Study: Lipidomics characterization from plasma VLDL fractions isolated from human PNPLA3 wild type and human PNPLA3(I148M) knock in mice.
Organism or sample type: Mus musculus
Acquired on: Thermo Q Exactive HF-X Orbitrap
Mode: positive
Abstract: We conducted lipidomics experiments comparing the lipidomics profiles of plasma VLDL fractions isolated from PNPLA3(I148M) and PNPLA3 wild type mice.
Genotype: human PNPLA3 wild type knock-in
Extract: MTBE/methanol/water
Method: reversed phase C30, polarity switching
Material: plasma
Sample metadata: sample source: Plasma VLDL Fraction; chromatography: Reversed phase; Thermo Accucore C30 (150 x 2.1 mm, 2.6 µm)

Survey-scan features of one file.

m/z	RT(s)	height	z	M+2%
224.9420	1249	7.2e5	-	-
774.6918	1249	6.3e5	-	-
954.8144	1249	6.1e5	1	-
872.7713	1250	2.7e8	1	20
943.8081	1250	2.1e7	1	24
218.1944	1250	2.0e6	2	-
939.8120	1250	1.8e6	1	-
575.5032	1250	1.6e6	1	-
928.7962	1250	1.3e6	1	-
218.4451	1250	1.2e6	-	-
914.8161	1250	1.2e6	-	-
1029.8824	1250	8.7e5	1	-
599.5032	1250	8.4e5	1	-
855.7440	1250	5.9e5	-	-
877.7260	1251	1.5e7	1	20
218.1876	1251	2.5e6	2	-
915.8147	1251	2.2e6	1	-
893.7000	1251	1.9e6	1	24
218.4384	1251	1.5e6	-	-
927.8085	1251	1.2e6	-	-
885.7741	1251	7.0e5	-	-
991.7700	1252	6.3e5	1	-
439.3825	1253	5.9e5	-	-
858.7547	1254	8.0e5	-	-
948.8024	1254	2.2e7	1	26
972.8009	1254	2.6e6	1	-
953.7578	1254	1.5e6	1	-
1019.8406	1254	1.5e6	1	33
250.9878	1254	1.2e6	-	-
789.6833	1255	1.4e6	-	-
227.1138	1255	8.4e5	-	-
700.6327	1255	8.0e5	-	-
922.7869	1256	7.8e7	1	-
927.7420	1256	6.5e6	1	-
993.8244	1256	5.2e6	1	-
245.1244	1256	4.2e6	1	-
943.7199	1256	7.4e5	1	40
230.6913	1256	7.2e5	-	-
808.7397	1256	5.7e5	1	-
910.7878	1257	1.3e6	1	-
815.7830	1257	5.7e5	1	-
896.7710	1258	1.5e7	1	-
974.8171	1258	2.8e6	1	28
886.7867	1259	5.9e6	1	20
901.7262	1259	1.5e6	1	-
967.8077	1259	8.7e5	1	-
891.7417	1260	5.9e5	1	-
860.7709	1261	1.1e7	1	21
865.7265	1261	1.6e6	1	18
851.6794	1261	9.9e5	1	27
931.8088	1261	7.7e5	1	-
705.6388	1261	5.3e5	-	-
408.3085	1262	1.1e6	-	-
215.1254	1262	6.7e5	-	-
255.1062	1262	7.5e5	-	-
217.1047	1263	1.9e6	-	-
954.7615	1263	6.9e5	1	-
1020.8433	1263	5.3e5	-	-
912.8022	1264	1.0e6	1	22
924.8023	1265	2.7e7	1	-
929.7575	1265	2.5e6	1	23
704.6351	1265	1.9e6	-	-
995.8400	1265	1.8e6	1	23
898.7868	1266	4.8e7	1	-
903.7420	1266	4.5e6	1	-
969.8238	1266	2.9e6	1	-
951.8200	1267	4.1e6	1	-
977.8349	1267	6.2e5	-	-
877.7255	1268	6.6e5	-	-
872.7710	1269	1.2e7	1	-
943.8071	1269	7.4e5	-	-
411.3511	1269	5.3e5	-	-
900.8372	1269	1.8e7	1	23
834.7540	1269	1.4e7	1	17
570.5469	1269	4.8e6	1	-
850.7286	1269	1.7e6	1	-
872.8409	1269	1.7e6	1	-
882.8253	1269	1.7e6	1	-
523.4715	1269	1.6e6	1	-
885.8223	1269	1.3e6	1	-
207.7019	1269	1.3e6	-	-
986.9087	1269	1.1e6	1	-
899.8307	1269	9.9e5	-	-
884.8387	1269	8.4e5	-	-
829.7991	1270	3.0e8	1	17
828.7931	1270	1.9e7	-	-
207.4448	1270	2.5e6	2	-
207.4512	1270	2.3e6	2	-
856.8096	1270	1.6e6	1	-
207.6956	1270	1.4e6	-	-
896.8407	1270	1.2e6	1	-
871.8456	1270	1.1e6	-	-
833.7465	1270	1.1e6	-	-
452.3947	1270	7.6e5	-	-
213.1961	1270	6.4e5	-	-
937.8043	1271	7.6e5	-	-
827.7861	1271	6.5e5	-	-
773.6885	1272	1.1e6	-	-
936.8017	1272	6.6e5	-	-
408.3684	1272	6.0e5	-	-
900.8012	1273	1.7e8	1	21
971.8387	1273	1.1e7	1	22
822.7549	1273	1.0e7	1	18
905.7570	1273	6.0e6	1	23
438.3790	1273	2.2e6	-	-
349.2947	1273	1.9e6	-	-
225.1951	1273	1.6e6	-	-
953.8282	1273	1.5e6	1	-
225.2021	1273	1.3e6	-	-
225.4460	1273	9.4e5	-	-
380.3371	1273	8.7e5	-	-
225.4528	1273	8.1e5	-	-
224.9132	1273	7.5e5	-	-
956.8305	1273	7.4e5	1	-
921.7307	1273	7.0e5	-	-
601.5184	1274	2.9e6	1	-
224.9093	1274	9.9e5	-	-
875.6886	1275	1.9e6	-	-
893.7907	1275	6.3e5	-	-
910.7858	1275	5.9e5	-	-
874.7865	1275	5.2e8	1	20
945.8233	1275	3.5e7	1	24
879.7412	1275	1.5e7	1	22
702.6225	1275	6.9e6	-	-
681.6509	1275	5.3e6	1	12
218.6913	1275	4.6e6	2	-
218.6982	1275	4.0e6	2	-
218.9421	1275	2.8e6	-	-
917.8285	1275	2.7e6	1	-
941.8294	1275	2.6e6	-	-
942.8314	1275	2.5e6	-	-
218.9489	1275	2.1e6	-	-
575.5032	1275	2.1e6	1	-
929.8247	1275	2.0e6	-	-
577.5184	1275	1.9e6	1	-
875.7091	1275	1.5e6	-	-
916.8350	1275	1.4e6	-	-
1031.8984	1275	1.3e6	1	-
915.8152	1275	1.2e6	-	-
875.8697	1275	1.1e6	-	-
796.7403	1275	1.1e6	1	-
377.3259	1275	1.0e6	-	-
303.1798	1275	8.3e5	-	-
306.2719	1275	5.7e5	-	-
895.7151	1276	2.0e6	1	-
930.8132	1276	1.8e6	1	-
468.3898	1276	7.7e5	-	-
848.7707	1278	8.8e7	1	18
926.8168	1278	1.7e7	1	27
919.8063	1278	6.0e6	1	18
231.1088	1278	3.7e6	-	-
997.8550	1278	1.1e6	1	-
212.1877	1278	7.5e5	-	-
212.1940	1278	6.7e5	-	-
853.7260	1279	4.7e6	1	18
869.6993	1279	5.5e5	-	-
747.5230	1280	5.5e5	-	-
976.8331	1283	1.4e6	1	-
723.6606	1283	1.1e6	1	-
862.7864	1284	9.0e6	1	20
867.7416	1284	1.0e6	1	-
886.7862	1284	7.9e5	1	-
933.8238	1284	6.4e5	1	-
950.8176	1286	5.0e6	1	-
836.7708	1287	3.4e6	1	16
914.8177	1287	2.1e6	1	31
931.7726	1287	9.7e5	1	25
955.7732	1287	6.1e5	1	-
888.8024	1289	7.9e6	1	22
924.8024	1289	4.8e6	1	-
371.2768	1289	8.2e5	-	-
810.7552	1289	1.4e6	1	17
893.7576	1289	9.2e5	1	18
707.6065	1291	3.0e6	-	-
250.1777	1291	8.7e5	-	-
215.1254	1291	7.6e5	-	-
907.7727	1295	5.2e6	1	18
723.6606	1295	9.1e5	1	-
923.7461	1295	6.4e5	-	-
942.8485	1295	5.6e5	-	-
902.8178	1296	9.0e7	1	22
926.8179	1296	1.5e7	1	-
973.8549	1296	5.4e6	1	26
225.6991	1296	8.7e5	2	-
997.8605	1296	7.3e5	1	-
225.9499	1296	5.3e5	-	-
943.8443	1297	1.4e6	-	-
367.3247	1297	8.3e5	-	-
268.0143	1297	6.8e5	-	-
225.7060	1297	6.4e5	-	-
876.8023	1297	3.1e8	1	20
947.8391	1297	1.9e7	1	21
881.7570	1297	1.3e7	1	24
219.2021	1297	2.7e6	2	-
219.1953	1297	2.5e6	2	-
603.5348	1297	2.4e6	1	21
410.3477	1297	1.9e6	-	-
219.4460	1297	1.5e6	-	-
219.4529	1297	1.5e6	-	-
897.7324	1297	1.4e6	1	-
944.8439	1297	1.4e6	1	16
1033.9135	1297	9.4e5	1	-
745.6561	1297	7.4e5	-	-
281.1355	1297	5.8e5	-	-
290.2687	1297	5.6e5	-	-
900.8022	1298	8.0e6	1	-
577.5186	1298	3.1e6	1	-
919.8453	1298	1.6e6	1	-
918.8489	1298	1.2e6	-	-
932.8264	1298	1.1e6	1	-
928.8324	1300	1.7e7	1	25
999.8700	1300	9.7e5	1	-
212.6980	1300	5.6e5	-	-
850.7865	1301	8.0e7	1	19
921.8226	1301	4.7e6	1	22
855.7420	1301	4.4e6	1	22
424.3632	1301	9.9e5	-	-
933.7875	1301	7.7e5	1	-
751.5178	1301	7.7e5	-	-
212.6916	1301	7.6e5	-	-
824.7707	1304	1.6e7	1	17
714.6187	1304	1.1e6	1	27
895.8086	1304	9.9e5	1	-
369.3514	1304	9.4e5	-	-
551.5035	1304	5.7e5	-	-
954.8486	1304	1.6e6	1	25
829.7261	1304	1.5e6	1	18
721.5857	1308	9.9e5	1	-
872.7717	1308	6.0e5	-	-
890.8181	1311	5.1e6	1	22
707.6066	1311	3.0e6	1	-
704.6354	1311	2.2e6	-	-
978.8491	1312	5.4e5	1	-
327.2504	1313	2.2e6	-	-
679.5755	1313	6.8e5	-	-
864.8024	1314	3.0e6	1	19
944.8646	1314	9.0e5	1	-
916.8336	1317	1.5e6	1	29
860.8070	1317	6.3e5	1	-
369.3515	1318	2.3e6	1	-
838.7866	1318	1.7e6	1	18
690.6189	1318	1.6e6	1	16
952.8337	1318	7.9e5	1	-
834.7920	1320	9.5e5	1	-
930.8489	1320	6.2e6	1	24
954.8484	1320	1.0e6	1	-
1005.8578	1322	1.3e6	-	-
310.2351	1323	6.2e5	-	-
904.8335	1324	2.1e7	1	22
956.8644	1324	2.7e6	1	27
909.7886	1324	2.0e6	1	19
975.8705	1324	1.3e6	1	26
928.8331	1325	1.8e6	1	-
343.1726	1326	1.9e6	1	-
878.8178	1327	2.3e7	1	20
883.7730	1327	1.8e6	1	25
949.8550	1327	1.4e6	1	23
371.2768	1327	7.3e5	-	-
1006.8608	1328	9.3e5	-	-
910.8272	1329	9.5e5	1	23
852.8022	1330	8.7e6	1	17
255.1062	1330	9.9e5	-	-
857.7579	1330	6.8e5	1	-
923.8398	1330	5.3e5	1	-
918.8493	1337	9.4e5	1	27
944.8645	1338	6.0e5	1	-
369.3515	1339	5.5e6	1	5
666.6189	1339	2.4e6	1	18
892.8336	1339	1.5e6	1	21
836.8073	1340	9.3e5	1	-
888.8389	1342	1.0e6	1	21
958.8804	1343	1.1e6	1	31
866.8179	1343	1.1e6	1	16
862.8229	1346	1.9e6	1	20
724.6050	1347	4.8e6	1	-
932.8647	1347	3.4e6	1	25
985.8846	1348	8.9e5	1	-
408.3085	1349	1.3e6	-	-
906.8493	1350	4.4e6	1	19
705.6387	1350	6.8e5	-	-
760.6666	1354	6.0e5	-	-
938.8556	1355	7.9e5	1	49
880.8336	1356	2.9e6	1	17
285.1307	1357	8.5e5	-	-
355.2816	1358	8.1e5	-	-
700.6063	1364	5.7e5	-	-
305.2684	1364	2.5e6	-	-
680.6340	1364	9.9e5	-	-
311.0451	1364	9.7e5	-	-
666.6592	1364	9.4e5	-	-
474.3904	1364	5.9e5	-	-
239.1270	1364	5.4e5	-	-
369.3515	1365	1.7e8	1	4
675.6782	1365	3.3e7	1	13
701.6195	1365	1.4e7	-	-
422.3415	1365	4.2e6	1	6
338.3415	1365	4.0e6	1	-
322.2950	1365	3.5e6	-	-
1026.9962	1365	3.0e6	1	32
394.3496	1365	2.0e6	-	-
663.4540	1365	2.0e6	1	-
243.2109	1365	1.8e6	1	-
984.8783	1365	1.6e6	-	-
436.3573	1365	1.5e6	1	-
257.2263	1365	1.4e6	1	-
350.3263	1365	1.4e6	1	44
680.4806	1365	1.3e6	1	-
259.2419	1365	1.1e6	-	-
287.2731	1365	1.0e6	1	-
916.8698	1365	9.8e5	1	18
226.1801	1365	9.5e5	-	-
386.3775	1365	9.4e5	1	-
247.2419	1365	8.6e5	-	-
203.1795	1365	7.7e5	-	-
718.6467	1365	7.6e5	1	-
746.7152	1365	7.4e5	1	-
233.2263	1365	7.2e5	-	-
282.2789	1365	7.1e5	-	-
219.2108	1365	7.0e5	-	-
336.3107	1365	6.2e5	-	-
270.2426	1365	6.1e5	-	-
201.1640	1365	5.6e5	-	-
685.6247	1366	7.6e6	1	-
228.1959	1366	3.2e6	-	-
674.6721	1366	2.1e6	-	-
391.2839	1366	2.0e6	1	-
864.8385	1366	1.5e6	1	32
657.5932	1366	1.4e6	1	-
699.6040	1366	1.3e6	-	-
702.6518	1366	1.0e6	-	-
215.1797	1366	1.0e6	-	-
236.1869	1366	7.5e5	-	-
273.2574	1366	6.9e5	-	-
304.2493	1366	6.1e5	-	-
668.6358	1367	1.8e6	1	14
303.1800	1367	8.1e5	1	-
683.6088	1367	7.6e5	1	-
366.3214	1368	3.1e6	-	-
244.1908	1368	8.1e5	-	-
323.2983	1368	6.9e5	-	-
333.2997	1368	6.1e5	-	-
838.8230	1371	1.1e6	1	-
960.8959	1371	6.8e5	1	29
890.8545	1372	1.6e6	1	22
395.3504	1375	6.5e5	-	-
934.8805	1377	9.1e5	1	22
967.8814	1382	5.4e5	-	-
908.8649	1384	7.4e5	1	24
310.2351	1384	6.6e5	-	-
267.1063	1385	5.8e6	-	-
918.8862	1386	6.7e5	1	35
253.0907	1389	5.9e6	-	-
760.6663	1392	6.1e5	-	-
892.8700	1393	1.4e6	1	19
205.1295	1394	1.4e6	-	-
285.1308	1395	1.0e6	-	-
255.1062	1398	1.1e6	-	-
866.8541	1400	9.0e5	1	20
268.1097	1403	5.9e5	-	-
709.6135	1424	5.3e5	-	-
254.0941	1444	6.1e5	-	-
703.6314	1449	6.0e6	-	-
708.6099	1449	2.0e6	-	-
250.1777	1450	1.0e6	-	-
408.3085	1466	1.4e6	-	-
704.6355	1467	2.7e6	-	-
721.5859	1467	1.1e6	-	-
215.1254	1467	7.4e5	-	-
376.3186	1467	5.5e5	-	-
1005.8577	1474	1.5e6	-	-
271.1515	1481	2.5e6	-	-
679.5755	1489	8.3e5	1	-
723.6017	1490	1.2e7	-	-
707.6066	1491	4.0e6	-	-
739.5725	1492	5.9e5	-	-
343.1726	1494	2.0e6	-	-
705.6388	1494	6.7e5	-	-
724.6051	1495	5.6e6	1	-
1006.8612	1495	1.1e6	-	-
234.0972	1502	8.2e5	-	-
722.5894	1511	6.0e5	-	-
786.6847	1511	5.5e5	-	-
303.1175	1517	1.6e6	-	-
202.1299	1517	1.5e6	-	-
355.2816	1517	1.1e6	-	-
275.1233	1517	7.2e5	-	-
225.0958	1518	5.5e6	1	-
327.2504	1518	3.3e6	1	-
253.1271	1518	8.1e5	-	-
209.1019	1519	4.6e6	-	-
217.1047	1519	2.1e6	-	-
273.1668	1519	1.9e6	-	-
371.2768	1519	1.7e6	1	-
206.1037	1519	1.2e6	-	-
281.1970	1519	1.2e6	-	-
213.0869	1519	8.7e5	-	-
399.3082	1519	8.4e5	-	-
226.1912	1519	7.5e5	-	-
239.1114	1520	1.9e7	1	-
203.1138	1520	6.6e6	1	-
